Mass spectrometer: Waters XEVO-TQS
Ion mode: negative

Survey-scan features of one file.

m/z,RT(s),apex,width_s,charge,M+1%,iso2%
164.697,320,1.6e6,39,-,-,-
167.705,320,1.6e6,22,-,-,-
61.777,320,1.6e6,14,-,-,-
162.777,322,3.1e6,10,-,-,-
171.418,322,2.7e6,16,-,-,-
160.409,322,2.4e6,12,-,-,-
97.172,322,2.4e6,16,-,-,-
170.906,322,2.4e6,8,-,-,-
78.610,322,1.6e6,39,-,-,-
160.217,324,1.6e6,24,-,-,-
196.124,324,1.6e6,18,-,-,-
195.548,326,4.5e6,43,-,-,-
167.641,326,2.1e6,47,-,-,-
283.235,326,1.7e6,31,-,-,-
254.752,326,1.5e6,12,-,-,-
169.178,328,3.2e6,39,-,-,-
255.648,328,3.0e6,10,-,-,-
136.663,328,2.5e6,20,-,-,-
164.505,328,2.0e6,51,-,-,-
144.344,328,1.8e6,10,-,-,-
170.586,328,1.7e6,65,-,-,-
78.674,330,1.9e6,55,-,-,-
282.979,330,1.5e6,31,-,-,-
258.017,330,1.5e6,39,-,-,-
200.988,332,3.6e6,47,-,-,-
169.690,332,3.1e6,16,-,-,-
156.633,332,1.6e6,33,-,-,-
176.922,332,1.5e6,27,-,-,-
171.610,332,1.5e6,43,-,-,-
171.674,334,2.0e6,18,-,-,-
201.628,334,1.6e6,57,-,-,-
61.841,334,1.6e6,49,-,-,-
201.820,336,2.1e6,41,-,-,-
144.280,336,1.5e6,45,-,-,-
168.537,339,2.5e6,27,-,-,-
195.100,339,2.0e6,29,-,-,-
167.257,341,1.7e6,71,-,-,-
197.148,343,4.4e6,10,-,-,-
160.857,343,3.1e6,8,-,-,-
192.411,343,2.1e6,18,-,-,-
